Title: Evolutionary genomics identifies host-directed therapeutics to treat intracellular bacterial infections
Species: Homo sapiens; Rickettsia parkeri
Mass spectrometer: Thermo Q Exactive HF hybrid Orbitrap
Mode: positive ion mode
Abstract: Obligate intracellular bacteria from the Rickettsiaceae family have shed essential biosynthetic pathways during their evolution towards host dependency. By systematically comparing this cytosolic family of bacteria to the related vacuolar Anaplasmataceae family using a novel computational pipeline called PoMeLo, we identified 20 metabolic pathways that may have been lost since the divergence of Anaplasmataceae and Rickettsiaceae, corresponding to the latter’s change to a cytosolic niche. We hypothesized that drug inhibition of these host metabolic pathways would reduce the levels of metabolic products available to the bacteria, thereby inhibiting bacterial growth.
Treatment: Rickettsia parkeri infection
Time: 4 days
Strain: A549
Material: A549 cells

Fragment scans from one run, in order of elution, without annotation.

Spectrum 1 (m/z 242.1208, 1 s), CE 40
75.0140 / 32;
93.0582 / 61;
106.0657 / 669;
196.0788 / 84;
242.1209 / 1000

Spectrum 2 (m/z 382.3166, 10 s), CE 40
50.0969 / 434;
59.0501 / 536;
98.6328 / 477;
121.7487 / 453;
136.6086 / 487;
152.8227 / 590;
301.7969 / 1000

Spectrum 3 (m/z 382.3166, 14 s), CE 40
88.0074 / 795;
301.8114 / 898;
318.3482 / 1000;
364.2212 / 857

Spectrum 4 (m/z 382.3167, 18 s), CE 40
74.1106 / 833;
185.4736 / 814;
301.7776 / 1000;
301.8118 / 827

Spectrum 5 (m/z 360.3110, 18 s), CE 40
66.7469 / 530;
74.6517 / 524;
294.4016 / 499;
301.7943 / 1000;
332.9756 / 542

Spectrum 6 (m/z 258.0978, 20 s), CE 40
58.0662 / 53;
93.0582 / 94;
106.0658 / 455;
258.0969 / 1000

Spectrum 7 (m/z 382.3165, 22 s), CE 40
55.2465 / 503;
56.7640 / 479;
57.8499 / 503;
101.6140 / 594;
118.0327 / 607;
118.4645 / 532;
132.7671 / 669;
301.7771 / 1000;
301.8109 / 788;
361.6245 / 588

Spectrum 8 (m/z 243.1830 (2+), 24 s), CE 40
54.3517 / 21;
58.0662 / 26;
59.6720 / 18;
62.0611 / 111;
63.1045 / 19;
67.7024 / 19;
69.0705 / 20;
81.0708 / 131;
84.0819 / 76;
92.8222 / 20;
102.0920 / 1000;
103.8018 / 22;
106.0660 / 50;
107.0689 / 27;
123.1173 / 243;
128.1076 / 25;
226.1819 / 30;
243.1833 / 382;
270.3337 / 19;
275.9401 / 20;
301.7872 / 54;
302.1968 / 220;
424.3056 / 36;
445.5767 / 21

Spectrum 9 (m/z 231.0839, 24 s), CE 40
158.0285 / 49;
192.9813 / 34;
231.0843 / 1000

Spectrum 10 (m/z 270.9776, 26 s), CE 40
135.0032 / 1000;
173.0008 / 20

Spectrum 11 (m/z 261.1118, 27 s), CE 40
217.1059 / 539;
243.1013 / 1000

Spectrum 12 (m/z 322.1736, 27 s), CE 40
160.1125 / 17;
176.9172 / 12;
301.7905 / 18;
316.6878 / 13;
322.1741 / 1000

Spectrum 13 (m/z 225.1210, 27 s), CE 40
58.9815 / 24;
102.1285 / 27;
147.8298 / 28;
205.8977 / 29;
225.1226 / 1000

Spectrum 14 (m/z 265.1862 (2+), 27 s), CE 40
56.1752 / 31;
62.0609 / 141;
67.0550 / 33;
72.0819 / 39;
81.0707 / 225;
84.0815 / 97;
85.0655 / 42;
87.0454 / 32;
88.0571 / 116;
95.0861 / 62;
102.0921 / 818;
106.0673 / 32;
122.0715 / 125;
123.1173 / 353;
128.0880 / 101;
128.1076 / 43;
145.1019 / 35;
146.0986 / 322;
177.0887 / 47;
183.7633 / 32;
214.4254 / 30;
265.1878 / 1000;
301.8000 / 111;
302.1968 / 162;
327.1924 / 38;
328.1930 / 243;
424.3080 / 35;
468.3219 / 31

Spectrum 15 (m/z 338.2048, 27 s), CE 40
123.9465 / 6;
251.0490 / 5;
301.7968 / 9;
338.2054 / 1000

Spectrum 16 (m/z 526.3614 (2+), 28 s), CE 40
81.0707 / 137;
84.0816 / 253;
85.0655 / 12;
95.0863 / 20;
99.0448 / 14;
102.0920 / 1000;
103.0955 / 31;
123.1174 / 147;
128.1075 / 53;
145.0501 / 79;
166.1591 / 20;
184.1701 / 45;
202.1079 / 176;
203.1103 / 13;
228.1233 / 20;
284.1870 / 35;
285.1828 / 24;
301.7794 / 14;
302.1968 / 17;
324.2172 / 16;
375.7677 / 83;
376.2696 / 19;
385.2731 / 17;
476.3175 / 18;
485.2877 / 21;
526.3622 / 918;
585.3748 / 15;
868.5533 / 74

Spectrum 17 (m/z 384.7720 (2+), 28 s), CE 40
57.0709 / 15;
58.0661 / 36;
62.0610 / 69;
67.0553 / 19;
79.0550 / 14;
81.0707 / 141;
84.0816 / 148;
85.0655 / 13;
95.0863 / 23;
102.0921 / 1000;
103.0954 / 28;
123.0421 / 24;
123.1173 / 166;
128.1075 / 50;
135.0035 / 13;
145.0500 / 68;
184.1704 / 24;
193.1388 / 13;
202.1078 / 120;
228.1240 / 12;
234.1777 / 17;
284.1861 / 32;
301.7778 / 13;
302.1984 / 16;
324.2182 / 13;
334.7281 / 14;
384.7728 / 673;
585.3756 / 65

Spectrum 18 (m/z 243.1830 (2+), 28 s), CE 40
55.0553 / 15;
57.0709 / 33;
58.0662 / 27;
62.0610 / 144;
67.0552 / 28;
70.0660 / 34;
79.0552 / 19;
81.0707 / 183;
83.0867 / 18;
84.0816 / 92;
85.0658 / 30;
95.0860 / 48;
97.0659 / 25;
102.0920 / 1000;
103.0955 / 19;
123.1173 / 296;
128.1070 / 60;
184.1708 / 14;
193.1392 / 46;
202.1079 / 24;
226.1804 / 72;
243.1831 / 485;
301.7859 / 16;
302.1965 / 297;
302.2359 / 15;
303.2015 / 24;
345.2399 / 12;
424.3078 / 56

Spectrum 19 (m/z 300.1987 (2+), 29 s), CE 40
57.0708 / 80;
58.0661 / 100;
62.0609 / 147;
67.0552 / 73;
70.0660 / 256;
81.0706 / 326;
84.0815 / 242;
85.0654 / 56;
89.0604 / 207;
99.0448 / 192;
102.0920 / 1000;
115.0393 / 125;
123.1172 / 494;
133.0861 / 110;
143.0943 / 95;
145.0499 / 164;
159.0657 / 231;
169.1340 / 102;
193.1388 / 828;
197.1290 / 71;
202.1077 / 317;
216.1234 / 382;
250.1544 / 132;
283.1757 / 152;
300.1987 / 906;
302.1960 / 155;
345.2372 / 51;
416.2286 / 103

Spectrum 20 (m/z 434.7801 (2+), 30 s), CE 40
61.9104 / 44;
62.0611 / 58;
81.0707 / 342;
84.0817 / 335;
86.0974 / 83;
88.1130 / 134;
95.0863 / 43;
97.0656 / 86;
99.0448 / 60;
101.0244 / 39;
102.0921 / 847;
102.1284 / 121;
116.9214 / 38;
123.0424 / 36;
123.0812 / 45;
123.1174 / 372;
145.0499 / 224;
202.1075 / 463;
203.1116 / 48;
228.1256 / 39;
234.1776 / 62;
284.1870 / 100;
301.7988 / 61;
334.7286 / 308;
408.5055 / 46;
434.7811 / 1000;
475.7256 / 39;
713.3604 / 39

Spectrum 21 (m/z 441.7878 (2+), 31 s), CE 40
62.0610 / 51;
67.0551 / 41;
81.0707 / 266;
84.0816 / 322;
95.0863 / 45;
99.0447 / 99;
102.0920 / 864;
103.0955 / 28;
115.0396 / 76;
123.1172 / 315;
128.1075 / 45;
145.0500 / 108;
159.0655 / 137;
166.1594 / 25;
184.1334 / 33;
184.1695 / 30;
202.1077 / 265;
216.1234 / 271;
234.1781 / 28;
284.1861 / 62;
285.1826 / 53;
324.2173 / 29;
334.7279 / 249;
335.2298 / 47;
441.7886 / 1000;
485.2871 / 25;
585.3782 / 54;
699.4081 / 33

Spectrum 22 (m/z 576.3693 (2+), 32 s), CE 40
81.0707 / 304;
84.0816 / 564;
88.1131 / 59;
95.0862 / 53;
97.0657 / 24;
99.0449 / 81;
101.0243 / 37;
102.0920 / 801;
102.1286 / 57;
110.0972 / 41;
123.1173 / 323;
128.1078 / 48;
145.0498 / 344;
166.1600 / 40;
181.0852 / 24;
184.1340 / 29;
184.1705 / 30;
202.1078 / 580;
228.1245 / 51;
284.1860 / 127;
285.1811 / 102;
324.2181 / 38;
375.7668 / 86;
476.3184 / 59;
485.2877 / 38;
576.3714 / 1000;
868.5530 / 44;
968.5751 / 32

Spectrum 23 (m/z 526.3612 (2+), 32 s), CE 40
81.0704 / 115;
84.0816 / 305;
88.1130 / 26;
89.0604 / 54;
99.0450 / 27;
102.0920 / 1000;
102.1281 / 23;
112.6625 / 21;
123.1172 / 153;
128.1074 / 59;
133.0873 / 27;
145.0499 / 53;
174.2085 / 22;
184.1692 / 38;
202.1080 / 175;
203.1129 / 24;
284.1852 / 41;
285.1825 / 31;
301.7787 / 28;
301.8148 / 25;
302.1954 / 29;
327.2013 / 39;
375.7669 / 58;
376.2696 / 22;
385.2705 / 30;
439.1446 / 25;
526.3621 / 846;
868.5536 / 59

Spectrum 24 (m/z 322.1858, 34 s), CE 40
57.0344 / 529;
81.0708 / 470;
97.0656 / 388;
102.0921 / 1000;
108.1445 / 352;
111.0805 / 446;
123.1179 / 408;
221.9203 / 324;
301.7913 / 650

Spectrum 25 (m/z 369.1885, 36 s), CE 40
97.1251 / 92;
101.0604 / 336;
102.0641 / 153;
123.0422 / 357;
123.0808 / 158;
130.9025 / 109;
137.0577 / 150;
177.0875 / 117;
179.1050 / 268;
181.0838 / 186;
295.1504 / 120;
296.7675 / 104;
301.7951 / 270;
369.1886 / 1000

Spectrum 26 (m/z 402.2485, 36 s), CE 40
88.1130 / 1000;
97.0656 / 339;
99.0448 / 273;
99.0808 / 282;
102.1285 / 483;
107.0865 / 279;
123.0812 / 500;
205.0250 / 281;
301.7881 / 892;
348.6729 / 286

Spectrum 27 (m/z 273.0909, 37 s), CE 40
87.9542 / 12;
228.1957 / 37;
245.0974 / 14;
255.0804 / 43;
273.0912 / 1000

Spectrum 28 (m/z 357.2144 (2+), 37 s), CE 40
57.0709 / 57;
58.0661 / 101;
67.0552 / 53;
81.0708 / 412;
84.0816 / 330;
87.0450 / 62;
90.9773 / 52;
95.0864 / 73;
99.0447 / 518;
102.0921 / 230;
114.5659 / 69;
115.0396 / 281;
123.1173 / 546;
124.1208 / 56;
143.0944 / 301;
145.0499 / 138;
159.0654 / 646;
176.0923 / 74;
202.1075 / 264;
216.1234 / 1000;
217.1273 / 63;
242.1396 / 45;
250.1546 / 784;
250.6568 / 176;
291.1928 / 53;
357.2149 / 851;
416.2281 / 234;
459.2676 / 45

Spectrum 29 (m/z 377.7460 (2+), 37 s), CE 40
55.0552 / 70;
56.0504 / 41;
57.0711 / 57;
58.0660 / 64;
62.0610 / 125;
67.0553 / 89;
69.0709 / 50;
79.0551 / 48;
81.0707 / 433;
84.0455 / 42;
84.0816 / 175;
95.0864 / 92;
97.0658 / 58;
99.0448 / 77;
102.0921 / 1000;
123.1174 / 609;
145.0501 / 194;
169.2367 / 42;
193.1389 / 491;
193.6409 / 74;
202.1075 / 391;
234.1781 / 61;
301.7955 / 52;
302.1968 / 157;
324.2171 / 118;
371.2188 / 159;
377.7468 / 815;
571.3245 / 43

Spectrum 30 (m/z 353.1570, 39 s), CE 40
57.0842 / 47;
80.9486 / 64;
123.0811 / 102;
301.7755 / 69;
353.1564 / 1000

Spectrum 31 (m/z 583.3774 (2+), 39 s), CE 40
81.0707 / 339;
84.0816 / 685;
85.0729 / 72;
99.0449 / 124;
102.0920 / 1000;
114.7785 / 67;
115.0400 / 90;
121.6410 / 70;
123.1170 / 360;
145.0501 / 101;
154.1039 / 78;
159.0662 / 176;
202.1081 / 366;
216.1242 / 249;
230.0474 / 74;
284.1859 / 118;
285.1830 / 141;
301.7781 / 87;
476.3184 / 100;
583.3809 / 877;
919.2938 / 70;
961.8222 / 72

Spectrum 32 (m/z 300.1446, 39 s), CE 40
93.0580 / 75;
106.0658 / 494;
109.1020 / 28;
282.1336 / 46;
300.1450 / 1000

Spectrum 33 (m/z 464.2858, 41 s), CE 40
88.1127 / 410;
99.0451 / 360;
109.1020 / 259;
133.0651 / 1000;
262.9675 / 311;
301.8058 / 399

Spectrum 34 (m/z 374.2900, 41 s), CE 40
52.1603 / 496;
58.2871 / 620;
58.7199 / 560;
75.8252 / 543;
83.0867 / 784;
115.4092 / 522;
173.6784 / 510;
301.7887 / 1000

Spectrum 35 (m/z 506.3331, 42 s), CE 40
88.1128 / 1000;
97.0654 / 661;
177.0470 / 432;
301.7688 / 419;
301.8020 / 584;
446.0305 / 350

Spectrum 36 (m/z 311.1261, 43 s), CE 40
57.0709 / 99;
83.9014 / 66;
123.0805 / 108;
142.9386 / 359;
237.1122 / 115;
259.0169 / 89;
286.2097 / 82;
301.7999 / 241;
311.1255 / 1000

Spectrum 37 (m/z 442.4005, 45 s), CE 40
60.0817 / 90;
102.1284 / 1000;
198.1871 / 16;
341.2806 / 29

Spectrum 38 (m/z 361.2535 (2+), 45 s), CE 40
55.2686 / 31;
57.0707 / 37;
58.0660 / 37;
62.0609 / 90;
81.0706 / 178;
84.0816 / 127;
87.9208 / 33;
95.0859 / 41;
102.0921 / 624;
109.1020 / 63;
110.9663 / 35;
121.3044 / 38;
123.1174 / 253;
149.1327 / 39;
195.1382 / 89;
215.2345 / 31;
216.8259 / 31;
226.2162 / 47;
298.2018 / 75;
301.7870 / 71;
302.1964 / 129;
338.2334 / 312;
339.2386 / 47;
361.2536 / 1000;
416.0274 / 33;
428.7988 / 33;
451.0357 / 33;
722.4869 / 35

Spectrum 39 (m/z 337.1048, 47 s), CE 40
123.1172 / 42;
301.7858 / 111;
337.1054 / 1000

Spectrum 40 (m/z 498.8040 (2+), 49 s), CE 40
81.0707 / 416;
82.4635 / 62;
84.0815 / 513;
91.8488 / 60;
95.0865 / 69;
95.8320 / 64;
99.0451 / 201;
100.9139 / 74;
102.0922 / 243;
102.1282 / 81;
115.0398 / 247;
123.1176 / 403;
145.0504 / 170;
159.0648 / 330;
159.1010 / 61;
202.1082 / 391;
216.1233 / 726;
242.1384 / 82;
284.1856 / 90;
284.6844 / 135;
285.1824 / 122;
301.8001 / 102;
391.7435 / 431;
392.2464 / 120;
498.8047 / 1000;
699.4005 / 175

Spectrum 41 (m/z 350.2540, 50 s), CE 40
87.0639 / 151;
105.0738 / 872;
107.0535 / 203;
113.0607 / 155;
133.1046 / 906;
143.0892 / 235;
156.1218 / 174;
171.1202 / 1000;
209.7617 / 140;
218.1586 / 253;
284.7570 / 174;
301.7969 / 246;
333.2816 / 238;
350.2543 / 489

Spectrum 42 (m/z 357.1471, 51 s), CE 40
135.1174 / 98;
220.9354 / 112;
301.7704 / 101;
301.8025 / 111;
357.1477 / 1000

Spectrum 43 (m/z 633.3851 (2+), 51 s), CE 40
133.7110 / 142;
159.0646 / 169;
177.1163 / 139;
202.1082 / 298;
216.1232 / 195;
301.7992 / 199;
318.3102 / 142;
320.9594 / 160;
447.1549 / 145;
633.3832 / 1000;
901.6021 / 142;
1132.8533 / 147

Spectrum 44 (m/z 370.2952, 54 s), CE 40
57.0346 / 18;
59.0640 / 20;
60.0816 / 103;
85.0292 / 1000;
95.0864 / 28;
109.1024 / 22;
274.0406 / 20;
301.8044 / 43;
311.2216 / 50;
370.2954 / 572

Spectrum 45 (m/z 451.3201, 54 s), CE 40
57.0709 / 193;
85.1026 / 89;
268.2638 / 1000;
301.7925 / 166;
451.3186 / 193

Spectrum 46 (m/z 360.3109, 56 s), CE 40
65.8828 / 615;
156.9249 / 551;
159.0705 / 664;
181.1514 / 566;
272.2619 / 542;
295.0253 / 566;
301.7798 / 1000

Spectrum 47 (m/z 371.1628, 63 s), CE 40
89.0608 / 170;
205.8904 / 103;
235.2138 / 119;
301.7882 / 377;
371.1640 / 1000

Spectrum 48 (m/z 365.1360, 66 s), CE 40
56.8247 / 70;
78.8271 / 86;
80.8023 / 82;
83.7538 / 76;
162.8230 / 70;
301.7874 / 126;
365.1368 / 1000

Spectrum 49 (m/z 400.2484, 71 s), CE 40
71.0865 / 126;
85.0290 / 189;
88.1128 / 1000;
301.7915 / 149

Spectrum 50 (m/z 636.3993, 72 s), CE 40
57.0713 / 322;
89.0610 / 1000;
133.0867 / 361;
134.9566 / 302;
148.1965 / 360;
184.0735 / 487;
301.7959 / 469;
556.4471 / 427;
602.4430 / 377

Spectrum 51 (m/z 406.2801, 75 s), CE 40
129.0191 / 1000;
185.0818 / 432;
301.8039 / 849;
388.2543 / 397
